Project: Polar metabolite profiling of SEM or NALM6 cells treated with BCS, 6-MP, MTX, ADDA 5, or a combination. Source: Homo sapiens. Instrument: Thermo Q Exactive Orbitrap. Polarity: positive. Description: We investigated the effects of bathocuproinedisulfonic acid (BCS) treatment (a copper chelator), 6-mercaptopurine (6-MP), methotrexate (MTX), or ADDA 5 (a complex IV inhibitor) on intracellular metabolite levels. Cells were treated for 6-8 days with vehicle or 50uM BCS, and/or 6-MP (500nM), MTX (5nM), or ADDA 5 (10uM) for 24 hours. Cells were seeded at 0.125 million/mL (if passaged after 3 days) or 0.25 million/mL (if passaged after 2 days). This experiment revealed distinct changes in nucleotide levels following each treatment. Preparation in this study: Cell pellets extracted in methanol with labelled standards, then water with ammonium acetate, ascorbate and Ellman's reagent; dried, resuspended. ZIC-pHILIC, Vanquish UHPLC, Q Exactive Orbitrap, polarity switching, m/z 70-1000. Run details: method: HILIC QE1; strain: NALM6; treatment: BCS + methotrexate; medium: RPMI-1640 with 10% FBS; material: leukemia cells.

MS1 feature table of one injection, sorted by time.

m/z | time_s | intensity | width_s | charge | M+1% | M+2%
273.108 | 413 | 9.7e4 | 13 | - | - | -
147.040 | 415 | 1.3e5 | 14 | - | - | -
265.103 | 416 | 3.0e5 | 26 | - | - | -
288.071 | 416 | 2.4e5 | 64 | - | - | -
397.073 | 416 | 1.6e5 | 23 | - | - | -
401.214 | 416 | 1.6e5 | 26 | - | - | -
319.076 | 418 | 6.8e5 | 19 | - | - | -
280.102 | 418 | 3.2e5 | 69 | - | - | -
234.076 | 418 | 1.4e5 | 16 | - | - | -
237.163 | 418 | 9.4e4 | 11 | - | - | -
278.121 | 418 | 8.8e4 | 21 | - | - | -
224.066 | 419 | 2.1e5 | 11 | - | - | -
136.021 | 419 | 1.7e5 | 82 | - | - | -
239.095 | 419 | 1.2e5 | 31 | - | - | -
342.082 | 419 | 9.0e4 | 13 | - | - | -
227.102 | 421 | 2.1e5 | 32 | - | - | -
349.123 | 421 | 1.6e5 | 98 | - | - | -
321.129 | 421 | 1.2e5 | 34 | - | - | -
234.060 | 421 | 1.1e5 | 23 | - | - | -
346.124 | 421 | 9.6e4 | 16 | - | - | -
433.331 | 421 | 8.4e4 | 14 | - | - | -
72.044 | 421 | 7.9e4 | 18 | - | - | -
366.132 | 423 | 4.9e5 | 23 | 1 | 19 | -
262.102 | 423 | 1.7e5 | 24 | - | - | -
294.069 | 423 | 1.1e5 | 10 | - | - | -
118.065 | 423 | 1.0e5 | 29 | - | - | -
301.053 | 423 | 1.0e5 | 16 | - | - | -
208.081 | 424 | 7.8e5 | 40 | - | - | -
205.068 | 424 | 7.0e5 | 13 | - | - | -
263.087 | 424 | 4.7e5 | 29 | - | - | -
272.087 | 424 | 3.6e5 | 16 | - | - | -
349.076 | 424 | 1.9e5 | 23 | - | - | -
176.055 | 424 | 1.8e5 | 66 | - | - | -
223.092 | 424 | 1.6e5 | 19 | - | - | -
319.124 | 424 | 1.5e5 | 16 | - | - | -
314.084 | 424 | 1.5e5 | 24 | - | - | -
282.117 | 424 | 1.4e5 | 67 | - | - | -
352.087 | 424 | 1.3e5 | 45 | - | - | -
170.044 | 424 | 1.3e5 | 38 | - | - | -
291.051 | 424 | 1.3e5 | 10 | - | - | -
341.028 | 424 | 1.2e5 | 11 | - | - | -
270.060 | 424 | 1.0e5 | 21 | - | - | -
303.118 | 424 | 9.2e4 | 10 | - | - | -
131.085 | 424 | 8.8e4 | 18 | - | - | -
293.105 | 424 | 8.7e4 | 13 | - | - | -
336.073 | 424 | 8.6e4 | 13 | - | - | -
418.145 | 424 | 7.7e4 | 16 | - | - | -
332.095 | 426 | 7.5e5 | 24 | - | - | -
232.042 | 426 | 6.4e5 | 19 | - | - | -
266.087 | 426 | 6.3e5 | 63 | - | - | -
214.032 | 426 | 5.8e5 | 13 | - | - | -
344.108 | 426 | 5.3e5 | 16 | - | - | -
392.118 | 426 | 3.9e5 | 37 | - | - | -
337.031 | 426 | 3.3e5 | 13 | - | - | -
433.108 | 426 | 2.3e5 | 24 | - | - | -
147.076 | 426 | 1.9e5 | 31 | - | - | -
182.044 | 426 | 1.9e5 | 23 | - | - | -
231.030 | 426 | 1.7e5 | 58 | - | - | -
344.059 | 426 | 1.5e5 | 31 | - | - | -
285.058 | 426 | 1.4e5 | 16 | - | - | -
189.984 | 426 | 1.4e5 | 26 | - | - | -
286.103 | 426 | 1.4e5 | 27 | - | - | -
375.198 | 426 | 1.4e5 | 18 | - | - | -
304.113 | 426 | 1.3e5 | 53 | - | - | -
249.079 | 426 | 1.2e5 | 13 | - | - | -
269.105 | 426 | 1.1e5 | 16 | - | - | -
261.060 | 426 | 1.1e5 | 13 | - | - | -
182.190 | 426 | 1.0e5 | 18 | - | - | -
298.053 | 426 | 9.6e4 | 19 | - | - | -
160.024 | 426 | 8.5e4 | 16 | - | - | -
188.055 | 427 | 3.8e5 | 32 | - | - | -
228.050 | 427 | 1.2e5 | 21 | - | - | -
352.068 | 427 | 8.9e4 | 16 | - | - | -
174.087 | 429 | 1.4e5 | 21 | - | - | -
162.055 | 429 | 1.2e5 | 66 | - | - | -
274.091 | 434 | 7.4e5 | 27 | - | - | -
206.102 | 434 | 7.2e5 | 26 | - | - | -
343.160 | 434 | 2.5e5 | 31 | - | - | -
332.146 | 434 | 1.7e5 | 21 | - | - | -
338.098 | 434 | 1.6e5 | 23 | - | - | -
469.039 | 434 | 1.3e5 | 14 | - | - | -
152.016 | 434 | 1.2e5 | 34 | - | - | -
160.097 | 434 | 1.1e5 | 10 | - | - | -
179.045 | 434 | 9.3e4 | 16 | - | - | -
228.232 | 434 | 9.3e4 | 26 | - | - | -
260.185 | 434 | 9.0e4 | 8 | - | - | -
147.028 | 435 | 5.2e5 | 40 | - | - | -
112.087 | 435 | 1.7e5 | 5 | - | - | -
251.185 | 435 | 1.5e5 | 8 | - | - | -
334.075 | 435 | 1.5e5 | 27 | - | - | -
401.069 | 435 | 1.3e5 | 19 | - | - | -
294.109 | 435 | 1.2e5 | 10 | - | - | -
364.067 | 435 | 1.1e5 | 8 | - | - | -
456.070 | 435 | 1.1e5 | 14 | - | - | -
178.159 | 435 | 9.6e4 | 8 | - | - | -
237.196 | 437 | 1.7e5 | 58 | - | - | -
398.073 | 437 | 1.0e5 | 11 | - | - | -
313.117 | 437 | 7.5e4 | 13 | - | - | -
78.067 | 439 | 3.9e5 | 13 | - | - | -
161.082 | 439 | 1.1e5 | 11 | - | - | -
170.117 | 439 | 9.6e4 | 16 | - | - | -
111.091 | 440 | 6.3e5 | 13 | - | - | -
284.106 | 440 | 5.9e5 | 8 | - | - | -
721.506 | 440 | 5.6e5 | 11 | 1 | 54 | -
362.083 | 440 | 5.4e5 | 11 | - | - | -
107.065 | 440 | 5.1e5 | 13 | - | - | -
258.132 | 440 | 4.8e5 | 8 | - | - | -
258.136 | 440 | 4.1e5 | 19 | - | - | -
88.112 | 440 | 3.6e5 | 40 | - | - | -
443.168 | 440 | 3.3e5 | 13 | - | - | -
502.243 | 440 | 2.2e5 | 10 | - | - | -
143.056 | 440 | 2.0e5 | 10 | - | - | -
361.087 | 440 | 1.7e5 | 23 | - | - | -
676.063 | 440 | 1.7e5 | 10 | - | - | -
503.230 | 440 | 1.6e5 | 23 | - | - | -
291.068 | 440 | 1.4e5 | 24 | - | - | -
436.222 | 440 | 1.3e5 | 6 | - | - | -
283.110 | 440 | 1.3e5 | 10 | - | - | -
124.039 | 440 | 1.3e5 | 37 | - | - | -
91.723 | 440 | 9.5e4 | 8 | - | - | -
132.070 | 442 | 6.1e5 | 21 | - | - | -
257.995 | 442 | 3.8e5 | 10 | - | - | -
166.108 | 442 | 2.9e5 | 16 | - | - | -
405.113 | 442 | 2.9e5 | 37 | - | - | -
132.036 | 442 | 1.9e5 | 14 | - | - | -
86.096 | 442 | 1.9e5 | 21 | - | - | -
296.066 | 442 | 1.7e5 | 16 | - | - | -
240.099 | 442 | 1.6e5 | 19 | - | - | -
548.228 | 442 | 1.5e5 | 40 | - | - | -
143.081 | 442 | 1.5e5 | 23 | - | - | -
217.090 | 442 | 1.1e5 | 10 | - | - | -
71.073 | 442 | 1.1e5 | 11 | - | - | -
124.070 | 442 | 1.1e5 | 16 | - | - | -
216.050 | 442 | 9.8e4 | 16 | - | - | -
147.055 | 442 | 9.6e4 | 32 | - | - | -
178.108 | 443 | 2.2e5 | 95 | - | - | -
82.052 | 445 | 5.6e5 | 8 | - | - | -
163.097 | 445 | 1.2e5 | 31 | - | - | -
150.055 | 447 | 1.4e5 | 16 | - | - | -
204.050 | 448 | 2.3e5 | 40 | - | - | -
258.079 | 448 | 1.9e5 | 23 | - | - | -
301.053 | 448 | 1.4e5 | 6 | - | - | -
215.054 | 448 | 1.0e5 | 18 | - | - | -
159.076 | 450 | 6.2e5 | 10 | - | - | -
251.123 | 450 | 5.8e5 | 16 | - | - | -
305.097 | 450 | 5.7e5 | 8 | - | - | -
497.059 | 450 | 5.4e5 | 11 | - | - | -
501.053 | 450 | 4.8e5 | 8 | - | - | -
256.094 | 450 | 4.8e5 | 19 | - | - | -
135.095 | 450 | 4.5e5 | 11 | - | - | -
100.112 | 450 | 4.4e5 | 6 | - | - | -
197.055 | 450 | 4.3e5 | 18 | - | - | -
275.075 | 450 | 4.3e5 | 10 | - | - | -
442.059 | 450 | 4.0e5 | 8 | - | - | -
309.128 | 450 | 3.9e5 | 8 | - | - | -
408.113 | 450 | 3.8e5 | 10 | - | - | -
389.179 | 450 | 3.8e5 | 13 | - | - | -
322.112 | 450 | 3.6e5 | 6 | - | - | -
115.050 | 450 | 3.5e5 | 11 | - | - | -
199.060 | 450 | 3.5e5 | 11 | - | - | -
395.046 | 450 | 3.3e5 | 11 | - | - | -
334.124 | 450 | 3.2e5 | 6 | - | - | -
159.051 | 450 | 3.1e5 | 15 | - | - | -
98.984 | 450 | 3.0e5 | 8 | - | - | -
170.044 | 450 | 3.0e5 | 10 | - | - | -
261.060 | 450 | 2.8e5 | 10 | - | - | -
393.102 | 450 | 2.7e5 | 8 | - | - | -
515.212 | 450 | 2.7e5 | 11 | - | - | -
721.054 | 450 | 2.6e5 | 13 | - | - | -
395.015 | 450 | 2.5e5 | 13 | - | - | -
320.097 | 450 | 2.3e5 | 8 | - | - | -
210.060 | 450 | 2.1e5 | 26 | - | - | -
300.069 | 450 | 2.1e5 | 18 | - | - | -
255.058 | 450 | 2.1e5 | 21 | - | - | -
270.148 | 450 | 2.0e5 | 18 | - | - | -
72.081 | 450 | 1.9e5 | 27 | - | - | -
243.049 | 450 | 1.9e5 | 16 | - | - | -
225.071 | 450 | 1.7e5 | 16 | - | - | -
124.073 | 450 | 1.7e5 | 27 | - | - | -
204.063 | 450 | 1.6e5 | 14 | - | - | -
552.058 | 450 | 1.6e5 | 11 | - | - | -
312.092 | 450 | 1.6e5 | 45 | - | - | -
144.029 | 450 | 1.6e5 | 23 | - | - | -
405.208 | 450 | 1.6e5 | 19 | - | - | -
347.058 | 450 | 1.6e5 | 44 | - | - | -
375.091 | 450 | 1.5e5 | 42 | - | - | -
162.039 | 450 | 1.5e5 | 14 | - | - | -
289.040 | 450 | 1.4e5 | 8 | - | - | -
71.073 | 450 | 1.3e5 | 6 | - | - | -
200.183 | 450 | 1.3e5 | 68 | - | - | -
178.050 | 450 | 1.3e5 | 48 | - | - | -
226.083 | 450 | 1.1e5 | 11 | - | - | -
95.060 | 450 | 1.1e5 | 61 | - | - | -
150.076 | 452 | 7.7e5 | 35 | - | - | -
208.045 | 452 | 7.7e5 | 10 | - | - | -
285.046 | 452 | 7.7e5 | 10 | - | - | -
391.052 | 452 | 7.3e5 | 6 | - | - | -
342.043 | 452 | 7.1e5 | 10 | - | - | -
499.056 | 452 | 6.8e5 | 8 | - | - | -
258.128 | 452 | 6.7e5 | 16 | - | - | -
